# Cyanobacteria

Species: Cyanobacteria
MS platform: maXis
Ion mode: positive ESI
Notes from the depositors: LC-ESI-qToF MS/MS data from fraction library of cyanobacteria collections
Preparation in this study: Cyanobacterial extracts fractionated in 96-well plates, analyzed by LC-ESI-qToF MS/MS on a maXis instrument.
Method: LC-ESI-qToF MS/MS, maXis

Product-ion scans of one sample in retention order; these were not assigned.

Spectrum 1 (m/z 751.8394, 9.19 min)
(158.963;16.0);(211.212;14.1);(220.054;16.3);(226.953;23.2);(239.930;16.6);(243.022;18.4);(255.172;15.1);(313.266;16.9);
(339.285;23.5);(377.230;19.9);(448.026;16.3);(469.273;45.5);(470.274;18.7);(471.290;14.5);(495.288;53.3);(496.289;20.8);
(497.304;24.7);(498.320;27.7);(523.321;100.0);(524.326;60.5);(525.845;14.8);(566.894;21.1);(589.472;17.5);(613.486;14.1);
(657.379;13.9);(698.354;15.7);(709.375;62.0);(710.382;22.0);(711.383;40.9);(712.383;22.6);(729.133;14.5);(737.554;14.5);
(748.147;19.0);(748.509;15.7);(749.219;15.7);(749.824;16.9)

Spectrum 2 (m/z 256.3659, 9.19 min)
(58.913;66.7);(69.052;64.8);(69.961;94.5);(97.097;77.8);(107.085;100.0);(111.110;66.7);(130.940;85.2);(131.973;85.2);
(225.026;70.4);(238.247;74.1)

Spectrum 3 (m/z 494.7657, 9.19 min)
(90.975;42.4);(158.962;73.7);(219.077;39.8);(226.948;67.8);(242.277;57.6);(260.996;52.5);(266.808;40.7);(270.277;51.7);
(270.322;50.0);(288.920;100.0);(293.283;36.4);(294.932;43.2);(312.836;41.5);(313.297;35.6);(317.293;43.2);(324.042;37.3);
(342.258;39.0);(361.169;36.4);(385.226;30.5);(404.176;41.5);(425.156;31.4);(427.173;30.5);(451.355;32.2);(457.165;31.4);
(471.793;36.4);(476.915;31.4);(489.807;38.1)

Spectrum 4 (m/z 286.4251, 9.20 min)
(103.075;29.2);(151.119;29.9);(185.074;27.9);(187.082;29.2);(188.107;30.6);(197.887;28.6);(208.787;29.2);(220.930;56.5);
(227.201;32.0);(235.200;29.9);(243.137;32.7);(250.111;42.9);(263.887;26.5);(265.250;25.2);(268.302;25.8);(284.297;100.0)

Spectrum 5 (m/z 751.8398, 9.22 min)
(203.054;21.4);(219.084;16.1);(229.218;14.9);(239.234;16.5);(285.246;18.8);(312.252;14.6);(313.261;36.0);(339.284;16.5);
(339.411;17.6);(340.324;15.3);(382.909;15.3);(447.302;16.8);(469.275;96.1);(473.333;15.7);(495.293;48.3);(496.284;27.2);
(497.307;65.1);(498.305;33.3);(515.060;14.9);(523.323;100.0);(524.329;61.3);(525.330;14.6);(544.516;15.7);(575.497;18.0);
(576.524;16.5);(589.129;14.9);(636.432;17.2);(656.309;17.2);(709.272;16.5);(709.376;46.3);(710.383;19.5);(711.324;17.2);
(711.372;31.4);(712.369;19.5);(748.122;15.3);(748.479;16.5)

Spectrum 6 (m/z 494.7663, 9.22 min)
(158.968;42.2);(163.147;51.8);(209.003;53.0);(213.157;42.2);(213.954;49.4);(215.035;51.8);(226.949;100.0);(252.129;45.8);
(288.915;85.6);(325.932;43.4);(360.693;61.5);(392.710;56.6);(424.348;65.1);(424.899;36.1);(477.368;74.7);(492.548;37.4);
(492.776;59.0);(493.249;45.8)

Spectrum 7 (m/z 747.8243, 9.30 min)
(123.114;34.4);(128.933;37.7);(167.143;29.2);(193.196;32.4);(203.048;59.6);(226.945;39.1);(230.922;26.5);(243.079;29.2);
(246.160;26.5);(311.256;55.0);(339.294;39.7);(362.928;36.4);(383.823;27.8);(385.240;67.5);(407.932;29.8);(469.274;90.7);
(480.541;28.5);(495.288;68.2);(497.305;42.4);(523.319;64.9);(524.329;28.5);(524.367;33.1);(549.490;29.2);(550.521;39.7);
(665.818;27.8);(683.858;27.1);(709.381;100.0);(710.381;53.7);(711.354;40.4);(712.379;29.8);(724.020;32.4);(739.236;27.1);
(742.502;30.5);(744.624;26.5);(745.419;33.8);(745.639;30.5)

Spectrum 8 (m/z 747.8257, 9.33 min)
(106.951;37.3);(123.114;27.6);(149.131;27.6);(158.969;39.6);(200.945;27.6);(211.081;35.1);(237.242;33.6);(243.084;34.3);
(270.920;30.6);(316.193;29.1);(339.347;35.1);(378.896;29.9);(385.232;38.1);(445.173;33.6);(468.546;28.4);(469.275;76.8);
(495.290;35.1);(496.860;29.1);(497.304;32.8);(498.333;29.9);(523.326;88.8);(524.325;28.4);(549.501;59.0);(560.289;33.6);
(589.484;56.0);(590.732;29.1);(639.426;33.6);(709.393;76.8);(710.387;100.0);(711.381;67.2);(712.331;38.8);(732.607;30.6);
(744.453;35.1);(744.610;38.8);(745.506;48.5);(746.019;33.6)

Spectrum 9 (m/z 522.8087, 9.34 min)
(138.050;59.5);(184.882;54.4);(211.943;48.1);(270.314;46.8);(271.316;82.3);(329.168;53.1);(415.214;58.2);(450.141;50.6);
(479.267;100.0);(481.278;44.3);(488.934;58.2);(490.828;65.8);(497.334;48.1);(500.383;46.8);(510.808;51.9);(516.210;48.1);
(520.332;49.3);(520.575;63.3)

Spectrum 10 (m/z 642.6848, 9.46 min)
(158.966;48.0);(226.948;75.6);(264.923;30.9);(267.114;33.3);(278.196;35.8);(305.134;31.7);(306.888;36.6);(309.214;32.5);
(340.188;35.8);(341.311;35.0);(342.298;34.1);(362.908;30.1);(437.192;43.1);(442.855;38.2);(457.199;31.7);(492.908;30.1);
(519.821;30.9);(548.805;37.4);(553.861;30.1);(575.134;34.1);(578.834;31.7);(587.310;43.9);(606.723;41.5);(627.498;42.3);
(631.422;37.4);(639.246;33.3);(639.431;34.1);(639.940;70.7);(640.082;35.8);(640.268;31.7);(640.404;65.9);(640.441;100.0);
(640.947;59.4)

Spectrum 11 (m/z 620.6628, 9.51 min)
(158.973;40.8);(226.960;40.8);(235.134;34.4);(243.150;43.2);(251.252;32.0);(330.233;49.6);(333.183;45.6);(337.269;59.2);
(348.884;35.2);(360.973;32.0);(364.270;29.6);(379.344;41.6);(402.283;29.6);(418.866;64.8);(448.389;33.6);(475.328;32.0);
(481.879;34.4);(483.287;40.0);(492.919;32.8);(537.270;42.4);(550.944;32.0);(578.912;32.8);(583.878;36.0);(584.879;30.4);
(589.822;35.2);(609.414;37.6);(609.928;32.0);(610.424;33.6);(617.928;40.8);(618.444;100.0);(618.524;34.4);(618.689;36.0);
(618.908;39.2);(618.946;66.4);(619.045;29.6)

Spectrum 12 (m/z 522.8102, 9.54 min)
(158.069;57.5);(171.064;42.5);(184.890;63.2);(220.932;52.8);(226.952;47.1);(237.124;46.0);(264.134;47.1);(270.313;55.2);
(271.306;48.3);(288.932;41.4);(297.123;58.6);(302.169;48.3);(318.880;43.7);(320.862;100.0);(371.172;42.5);(380.791;48.3);
(385.172;46.0);(397.262;44.8);(429.777;60.9);(433.688;43.7);(439.238;51.7);(456.834;44.8);(461.396;47.1);(476.456;59.8);
(477.303;49.4);(480.246;41.4);(489.293;49.4);(502.832;44.8);(504.462;42.5);(506.377;42.5);(519.387;63.2);(519.849;50.5);
(520.363;56.3);(520.487;43.7);(521.296;52.8)

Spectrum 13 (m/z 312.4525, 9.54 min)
(99.082;54.0);(108.958;59.2);(111.079;69.7);(121.098;50.0);(133.103;48.7);(135.846;51.3);(174.996;64.5);(200.107;65.8);
(214.117;100.0);(235.091;52.6);(235.131;68.4);(239.234;57.9);(248.952;57.9);(310.315;42.1)

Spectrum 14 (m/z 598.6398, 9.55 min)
(158.961;40.7);(207.149;34.7);(214.152;44.9);(221.136;41.5);(226.952;95.7);(254.289;29.6);(255.147;44.9);(262.916;33.9);
(263.251;38.1);(265.260;40.7);(277.178;48.3);(278.296;29.6);(312.347;42.4);(313.322;37.3);(314.268;38.1);(339.310;43.2);
(342.199;33.9);(346.253;35.6);(352.834;38.1);(364.756;33.0);(430.922;39.0);(432.913;33.0);(450.827;35.6);(451.309;37.3);
(459.756;39.0);(534.957;32.2);(562.172;33.0);(568.355;38.1);(574.973;44.0);(578.475;33.0);(580.440;36.4);(584.471;33.0);
(595.361;31.3);(595.916;100.0);(596.378;37.3);(596.805;33.0)

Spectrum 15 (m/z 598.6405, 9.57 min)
(226.946;67.8);(243.152;71.2);(264.269;71.2);(292.906;72.9);(313.199;84.7);(313.271;76.2);(314.189;61.0);(330.822;69.5);
(333.186;64.4);(334.149;84.7);(362.920;77.9);(364.831;61.0);(380.278;77.9);(380.787;91.5);(382.820;76.2);(421.251;59.3);
(427.309;59.3);(431.970;64.4);(449.227;76.2);(529.887;76.2);(544.860;74.6);(553.379;62.7);(557.464;69.5);(562.861;76.2);
(577.504;62.7);(579.534;61.0);(582.450;74.6);(584.469;62.7);(586.332;69.5);(587.407;67.8);(588.420;100.0);(595.294;83.0);
(595.459;71.2);(596.368;61.0);(596.538;83.0);(597.048;74.6)

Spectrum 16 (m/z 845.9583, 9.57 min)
(106.967;28.1);(147.997;34.1);(158.961;30.4);(160.966;27.4);(172.925;29.6);(226.951;80.0);(242.923;29.6);(279.096;28.9);
(288.929;31.9);(294.935;42.2);(313.274;34.1);(382.439;31.9);(451.888;32.6);(466.544;32.6);(473.151;28.1);(495.293;28.9);
(505.848;31.1);(508.775;28.9);(523.330;31.9);(524.324;31.1);(541.373;35.5);(582.776;34.1);(605.455;28.1);(616.487;28.1);
(621.423;29.6);(646.465;34.1);(647.450;33.3);(685.662;28.9);(708.832;29.6);(767.511;28.1);(772.774;28.1);(777.544;100.0);
(778.547;28.1);(800.520;29.6);(835.279;31.1);(843.980;28.1)

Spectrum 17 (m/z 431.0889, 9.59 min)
(152.994;7.5);(158.965;9.1);(184.885;9.7);(210.100;12.1);(220.086;7.1);(226.951;100.0);(228.959;6.9);(229.960;7.9);
(293.014;7.3);(297.988;7.1);(320.865;6.1);(321.867;6.9);(361.210;7.5);(362.929;7.1);(364.797;10.7);(368.909;7.1);
(371.762;10.7);(397.055;8.3);(397.223;10.9);(410.183;7.3);(428.309;6.9);(428.737;7.7);(429.310;12.5)

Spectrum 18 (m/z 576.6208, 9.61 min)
(144.077;35.6);(188.101;24.3);(210.106;33.9);(226.950;46.9);(232.119;26.6);(254.139;31.1);(267.064;23.7);(286.790;27.1);
(306.877;22.0);(326.704;23.7);(330.988;24.3);(367.160;22.0);(380.285;32.8);(404.896;22.6);(417.729;23.7);(439.249;30.5);
(463.325;24.3);(480.520;22.6);(491.958;23.2);(507.800;23.2);(508.132;22.6);(509.340;22.6);(540.858;25.4);(552.311;27.1);
(556.509;22.0);(563.260;35.6);(565.398;50.3);(566.882;28.8);(567.235;26.6);(573.260;25.4);(573.391;32.8);(573.841;24.3);
(573.902;100.0);(574.414;68.9)

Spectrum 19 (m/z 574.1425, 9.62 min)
(144.080;58.5);(166.083;75.7);(202.960;60.0);(221.132;55.7);(226.953;62.9);(249.174;52.8);(265.963;61.4);(288.918;100.0);
(297.287;55.7);(299.167;64.3);(310.229;54.3);(332.314;51.4);(379.905;51.4);(415.211;50.0);(427.291;51.4);(437.266;51.4);
(439.256;77.2);(440.868;55.7);(555.814;75.7);(563.936;62.9);(565.369;57.1);(565.416;75.7);(565.894;51.4);(566.429;72.8);
(568.330;58.5);(569.303;54.3);(569.440;51.4);(570.551;58.5);(571.817;68.6);(571.927;58.5);(572.241;58.5);(572.312;57.1)

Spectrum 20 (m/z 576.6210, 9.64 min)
(133.084;26.4);(166.083;20.9);(221.132;19.6);(226.952;25.1);(227.000;23.8);(232.122;20.9);(262.135;19.1);(264.140;23.8);
(276.145;19.1);(277.224;19.6);(373.225;19.6);(379.909;20.4);(380.278;19.1);(402.809;23.4);(425.353;18.3);(438.382;22.5);
(439.138;30.2);(439.243;30.2);(439.833;20.9);(444.882;18.7);(500.612;25.5);(540.331;19.6);(541.367;25.1);(545.505;22.5);
(547.841;19.6);(553.846;28.5);(565.401;32.8);(566.387;25.1);(567.885;20.0);(573.303;23.8);(573.437;20.9);(573.903;100.0);
(574.333;26.0);(574.408;91.0);(574.517;26.4)

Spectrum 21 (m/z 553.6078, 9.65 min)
(133.084;48.2);(157.097;54.2);(177.108;63.9);(226.945;54.2);(326.813;48.2);(358.304;63.9);(421.238;45.8);(430.919;44.6);
(434.886;59.1);(507.075;45.8);(513.007;61.5);(518.312;49.4);(521.342;45.8);(526.283;45.8);(542.002;60.2);(550.620;91.6);
(551.335;68.7);(551.471;44.6);(551.624;53.0);(551.884;100.0);(551.924;57.8)

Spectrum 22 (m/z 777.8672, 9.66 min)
(117.089;14.6);(151.149;17.8);(158.961;14.6);(173.152;14.9);(226.949;35.6);(227.955;20.6);(242.932;15.9);(263.243;17.1);
(288.914;18.4);(289.134;15.9);(340.107;15.2);(359.220;15.6);(391.464;14.6);(466.537;14.3);(473.254;14.3);(473.311;16.5);
(477.319;14.6);(495.291;23.5);(497.307;100.0);(498.311;25.1);(519.898;16.2);(521.305;35.9);(522.601;17.5);(523.323;42.2);
(524.319;20.6);(612.402;14.6);(630.717;14.3);(646.833;25.1);(710.814;14.3);(761.464;14.6);(774.029;14.6);(775.053;17.8);
(775.497;20.0);(775.560;22.9);(775.663;17.8);(776.189;15.6)

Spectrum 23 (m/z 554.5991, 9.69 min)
(144.075;31.7);(164.038;28.0);(188.101;26.9);(211.047;31.2);(235.124;25.3);(254.137;59.7);(276.142;28.0);(298.173;28.5);
(342.342;25.3);(344.142;26.9);(357.164;28.0);(374.206;27.4);(377.222;25.8);(380.278;29.6);(387.290;28.5);(417.239;41.4);
(417.733;49.5);(474.827;25.3);(517.347;28.5);(524.367;25.8);(530.340;32.3);(532.363;24.7);(537.038;29.0);(543.373;71.5);
(544.365;40.3);(547.986;30.1);(551.262;73.1);(551.894;97.3);(552.391;100.0);(552.898;44.6)

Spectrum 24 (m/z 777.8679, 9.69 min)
(138.131;7.8);(179.187;9.5);(200.952;7.7);(203.050;7.7);(205.057;7.8);(219.139;7.5);(239.235;17.9);(288.924;7.3);
(294.932;7.1);(311.250;7.1);(313.272;16.3);(337.273;10.5);(339.271;9.0);(350.885;7.3);(357.149;8.3);(365.253;7.5);
(427.296;7.8);(430.913;10.2);(449.159;7.0);(467.554;6.8);(469.263;7.0);(487.314;8.0);(495.289;26.9);(496.286;19.4);
(497.307;100.0);(498.304;27.0);(521.001;7.1);(521.305;19.9);(522.314;14.6);(523.322;22.1);(524.227;7.5);(524.307;7.0);
(616.489;8.2);(645.364;8.5);(679.396;7.5);(775.560;12.8)

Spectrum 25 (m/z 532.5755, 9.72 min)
(144.075;73.7);(173.152;50.0);(210.107;52.6);(221.130;60.5);(226.958;71.0);(231.086;56.6);(232.131;50.0);(233.172;63.2);
(254.136;56.6);(264.871;61.8);(328.044;55.3);(350.889;51.3);(359.767;57.9);(394.881;50.0);(400.934;57.9);(406.247;65.8);
(421.242;86.8);(427.300;50.0);(446.439;52.6);(464.225;64.5);(466.874;46.1);(473.354;48.7);(499.370;53.9);(521.373;100.0);
(522.351;61.8);(525.281;43.4);(529.362;47.4);(529.411;47.4);(529.849;57.9);(530.397;40.8);(530.890;50.0)

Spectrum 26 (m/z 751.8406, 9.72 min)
(62.946;28.4);(137.104;19.8);(145.013;19.8);(185.036;20.3);(211.203;28.4);(226.943;35.5);(238.151;19.8);(239.233;19.8);
(269.065;26.4);(294.959;21.8);(313.272;66.0);(314.278;21.8);(339.297;26.4);(362.921;20.8);(381.882;27.4);(450.839;23.9);
(469.269;54.3);(475.379;20.3);(494.568;19.8);(495.290;39.1);(496.342;26.4);(497.307;42.7);(523.321;26.9);(525.325;20.3);
(532.353;20.8);(561.458;20.8);(576.519;30.0);(599.846;23.3);(693.349;25.9);(709.384;100.0);(710.379;43.2);(711.379;63.0);
(712.382;24.9);(748.565;20.3);(749.504;24.4);(749.588;20.8)

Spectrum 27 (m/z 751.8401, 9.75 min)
(158.973;23.4);(167.108;25.9);(177.145;22.9);(181.156;21.4);(226.945;22.9);(242.126;20.4);(269.950;20.9);(285.239;20.4);
(288.922;20.9);(311.253;25.9);(312.258;22.9);(313.270;91.1);(337.270;24.4);(338.267;20.9);(340.291;21.4);(382.068;22.4);
(425.278;23.4);(446.884;25.4);(466.528;25.4);(469.280;30.4);(474.319;28.9);(495.288;56.2);(523.322;48.8);(575.502;46.3);
(613.800;24.4);(709.074;20.9);(709.377;96.1);(710.193;20.9);(710.315;40.3);(710.381;20.9);(711.373;100.0);(711.975;25.4);
(712.380;27.4);(713.420;24.4);(732.601;20.9);(749.506;86.1)

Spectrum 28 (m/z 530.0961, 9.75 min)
(133.084;52.4);(144.075;70.7);(160.969;56.1);(185.052;48.8);(188.101;68.3);(196.936;56.1);(200.952;48.8);(219.121;64.6);
(226.947;100.0);(298.163;62.2);(299.824;50.0);(342.187;53.6);(362.929;91.4);(366.413;54.9);(374.883;47.5);(386.382;51.2);
(395.718;58.5);(415.345;56.1);(464.975;52.4);(467.785;48.8);(482.253;64.6);(504.724;57.3);(509.748;53.6);(521.364;51.2);
(521.859;54.9);(523.370;50.0);(527.365;61.0);(527.443;63.4);(527.836;58.5)

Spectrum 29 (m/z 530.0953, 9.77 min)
(130.069;49.3);(140.070;52.0);(184.879;45.5);(252.876;45.5);(258.962;62.4);(274.923;46.8);(284.816;57.1);(296.753;52.0);
(320.181;49.3);(358.772;61.0);(395.732;49.3);(424.898;53.2);(428.218;53.2);(467.270;52.0);(481.127;53.2);(481.262;53.2);
(497.048;57.1);(521.367;57.1);(522.365;58.4);(522.861;52.0);(525.298;98.7);(527.398;100.0)

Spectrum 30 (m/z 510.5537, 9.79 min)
(112.901;8.5);(133.087;11.2);(134.097;10.1);(166.083;8.5);(188.106;8.8);(210.116;12.0);(232.126;15.4);(232.156;9.7);
(254.153;10.5);(276.160;9.7);(288.921;9.4);(292.971;11.2);(306.890;8.8);(351.203;11.0);(373.207;14.3);(373.712;9.6);
(397.263;8.6);(411.180;9.7);(481.255;11.0);(490.778;8.3);(499.349;37.9);(499.384;11.0);(499.855;15.6);(500.361;9.0);
(500.858;11.0);(507.862;10.8);(508.260;8.5);(508.373;17.5);(508.580;100.0);(508.868;15.1)

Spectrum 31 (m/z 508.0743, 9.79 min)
(133.085;49.5);(168.216;47.3);(188.097;46.2);(218.172;55.9);(227.937;43.0);(232.126;53.8);(247.088;44.1);(275.981;54.8);
(306.890;57.0);(320.200;44.1);(336.256;43.0);(336.756;46.2);(358.268;44.1);(373.220;72.0);(373.703;43.0);(397.270;65.6);
(398.759;45.2);(402.299;46.2);(414.779;45.2);(442.870;48.4);(457.141;43.0);(460.171;52.7);(474.313;57.0);(486.336;53.8);
(499.350;62.4);(499.844;100.0);(505.398;44.1)

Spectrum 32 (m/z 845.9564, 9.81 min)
(158.968;5.0);(226.952;8.0);(244.162;4.4);(258.898;4.8);(259.078;5.0);(281.058;7.1);(299.076;6.7);(309.285;6.4);
(325.208;4.2);(392.214;4.3);(497.306;12.1);(521.297;4.8);(521.326;4.9);(522.595;8.4);(524.843;3.8);(530.942;3.8);
(605.475;4.8);(628.946;5.7);(774.756;3.8);(777.419;4.0);(777.550;100.0);(777.687;5.4);(778.554;72.6);(779.557;24.4);
(779.666;5.2);(780.553;6.9);(799.525;9.9);(800.531;5.7);(807.327;3.8);(813.492;5.5);(814.347;3.8);(841.197;4.2);
(842.675;5.1);(842.732;4.5);(843.685;6.6);(844.403;5.0)

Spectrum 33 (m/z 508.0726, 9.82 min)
(55.962;36.5);(148.114;49.0);(155.950;44.2);(170.968;41.4);(221.136;48.1);(224.272;38.5);(232.129;39.4);(254.143;96.1);
(280.068;38.5);(301.129;39.4);(306.896;43.3);(336.248;55.8);(342.347;37.5);(358.263;37.5);(361.170;90.4);(371.167;81.7);
(373.217;100.0);(373.727;59.6);(411.483;45.2);(435.227;43.3);(447.395;50.0);(460.730;55.8);(465.380;40.4);(473.845;44.2);
(477.842;49.0);(483.116;37.5);(492.574;46.1);(499.358;86.5);(499.859;90.4)

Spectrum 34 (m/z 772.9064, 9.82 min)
(97.027;9.9);(158.961;10.1);(183.068;10.8);(185.041;9.5);(196.008;9.7);(226.951;21.9);(239.237;9.7);(243.171;13.1);
(245.230;9.7);(247.247;9.5);(258.255;9.9);(263.171;9.9);(266.250;9.7);(270.884;9.9);(283.262;15.2);(313.272;69.6);
(314.272;13.1);(315.287;9.9);(337.270;50.4);(338.275;11.2);(339.276;9.5);(339.302;9.5);(378.054;11.4);(430.923;17.7);
(449.278;10.8);(459.236;10.8);(495.293;14.6);(497.308;100.0);(498.307;24.3);(500.916;9.9);(521.309;90.3);(522.313;13.1);
(523.320;16.7);(575.501;12.2);(585.403;9.9);(660.098;11.8)

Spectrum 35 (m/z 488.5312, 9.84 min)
(123.085;31.7);(158.961;30.2);(166.094;40.3);(184.217;33.1);(226.954;58.3);(226.982;30.9);(232.128;50.4);(256.149;33.8);
(256.748;36.0);(279.110;36.0);(320.253;35.3);(329.185;36.7);(336.262;36.0);(351.197;35.3);(351.695;38.9);(361.135;29.5);
(362.718;28.1);(404.845;32.4);(420.206;28.8);(427.268;30.9);(442.212;31.7);(450.131;32.4);(464.809;31.7);(471.832;33.8);
(473.515;29.5);(477.335;100.0);(478.861;48.9);(485.848;56.1);(486.350;36.7);(486.861;46.8)

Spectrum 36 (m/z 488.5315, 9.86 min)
(164.921;36.6);(170.009;33.6);(188.104;75.4);(232.122;42.5);(276.155;37.3);(282.935;38.8);(292.943;28.4);(294.997;35.1);
(307.673;37.3);(329.682;37.3);(338.898;32.1);(351.204;41.8);(352.908;27.6);(361.161;64.2);(399.251;29.1);(427.206;33.6);
(429.034;37.3);(454.306;38.8);(477.337;37.3);(478.337;48.5);(480.791;32.8);(485.343;31.3);(485.796;41.0);(485.853;32.8);
(486.347;100.0);(486.383;35.1);(486.506;29.1);(486.857;30.6);(487.006;30.6)

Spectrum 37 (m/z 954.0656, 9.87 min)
(158.968;22.1);(194.026;23.9);(225.002;33.7);(226.947;100.0);(236.236;24.5);(245.151;22.1);(309.883;23.9);(331.241;23.9);
(386.160;21.5);(389.844;23.9);(414.770;22.7);(430.918;26.4);(456.837;22.7);(465.212;48.4);(514.269;25.8);(732.139;22.7);
(746.890;27.6);(751.544;22.1);(885.095;23.3);(886.556;23.3)

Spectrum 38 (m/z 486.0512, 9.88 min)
(95.028;41.5);(188.096;41.5);(226.949;35.8);(234.889;41.5);(276.148;50.9);(329.177;38.7);(343.356;35.8);(351.193;59.4);
(351.709;61.3);(352.800;43.4);(353.237;41.5);(358.267;49.0);(362.747;41.5);(395.847;34.0);(415.268;34.9);(437.092;40.6);
(443.287;35.8);(452.446;36.8);(453.848;36.8);(457.318;46.2);(477.341;100.0);(477.842;39.6);(483.259;37.7);(483.308;28.3);
(483.361;35.8);(483.517;36.8);(484.204;42.5);(484.235;37.7);(484.528;34.0)

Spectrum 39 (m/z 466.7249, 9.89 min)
(133.086;51.2);(141.955;37.4);(144.078;42.3);(177.108;39.0);(188.101;50.4);(221.141;49.6);(242.280;100.0);(243.282;35.0);
(258.069;37.4);(266.265;42.3);(270.316;37.4);(315.746;35.0);(315.983;36.6);(324.013;42.3);(329.191;44.7);(383.217;35.8);
(397.228;56.9);(397.856;35.0);(400.800;39.0);(403.824;38.2);(418.120;36.6);(420.275;40.7);(452.023;35.0);(452.137;35.0);
(463.398;56.9);(463.811;36.6);(465.215;49.6)

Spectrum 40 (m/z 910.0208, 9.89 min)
(145.054;8.9);(158.971;9.6);(161.125;6.8);(226.953;26.3);(238.901;6.5);(274.956;6.6);(278.182;11.7);(294.948;11.3);
(315.233;8.0);(320.202;9.6);(349.258;7.3);(362.927;12.9);(377.197;7.3);(430.905;6.5);(444.230;7.2);(488.474;7.2);
(497.312;12.6);(498.315;8.2);(498.922;6.3);(502.193;8.4);(522.590;6.6);(531.472;7.0);(571.879;7.0);(634.551;6.5);
(634.875;14.5);(639.196;9.4);(642.414;7.2);(759.494;6.5);(771.307;7.0);(777.547;100.0);(778.553;36.0);(795.310;6.5);
(836.952;6.6);(845.679;7.7);(897.659;7.3);(905.715;6.6)
